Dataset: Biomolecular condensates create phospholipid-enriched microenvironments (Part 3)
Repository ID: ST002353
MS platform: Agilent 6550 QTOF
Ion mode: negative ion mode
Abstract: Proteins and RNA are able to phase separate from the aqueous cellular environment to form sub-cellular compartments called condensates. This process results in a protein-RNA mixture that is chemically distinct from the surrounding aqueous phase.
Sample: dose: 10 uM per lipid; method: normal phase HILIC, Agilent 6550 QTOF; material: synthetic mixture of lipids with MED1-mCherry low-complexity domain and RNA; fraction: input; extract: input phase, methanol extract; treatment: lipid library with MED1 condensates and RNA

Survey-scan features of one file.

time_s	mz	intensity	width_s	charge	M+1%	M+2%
1383	396.919	3.6e4	131	-	-	-
1383	545.848	2.0e4	84	-	-	-
1383	312.904	1.8e4	69	-	-	-
1383	591.852	1.1e4	26	-	-	-
1383	469.019	9.7e3	25	-	-	-
1383	662.837	8.3e3	10	-	-	-
1384	562.857	3.5e4	161	-	-	-
1384	260.955	3.0e4	121	-	-	-
1384	378.913	2.8e4	119	-	-	-
1384	603.867	1.5e4	45	-	-	-
1384	286.990	1.3e4	40	-	-	-
1384	496.901	1.2e4	32	-	-	-
1384	710.834	9.4e3	19	-	-	-
1384	339.923	8.9e3	11	-	-	-
1384	422.919	8.6e3	9	-	-	-
1384	768.809	8.0e3	4	-	-	-
1385	479.871	1.1e4	19	-	-	-
1385	616.881	8.5e3	7	-	-	-
1385	813.811	8.5e3	13	-	-	-
1386	455.001	2.8e4	112	-	-	-
1386	601.871	2.5e4	74	-	-	-
1386	248.939	2.2e4	93	-	-	-
1386	438.928	2.1e4	82	-	-	-
1386	528.886	1.5e4	62	-	-	-
1386	420.918	1.4e4	55	-	-	-
1386	606.862	1.3e4	38	-	-	-
1386	705.844	1.2e4	30	-	-	-
1387	301.932	3.6e4	146	-	-	-
1387	405.904	1.8e4	77	-	-	-
1387	605.861	1.5e4	47	-	-	-
1387	314.924	1.2e4	36	-	-	-
1387	557.864	9.6e3	22	-	-	-
1387	575.873	9.2e3	15	-	-	-
1387	179.000	8.7e3	9	-	-	-
1387	569.849	7.9e3	10	-	-	-
1388	275.935	1.9e4	72	-	-	-
1388	304.927	1.6e4	81	-	-	-
1388	306.961	1.5e4	51	-	-	-
1388	600.873	9.2e3	19	-	-	-
1388	449.898	9.1e3	14	-	-	-
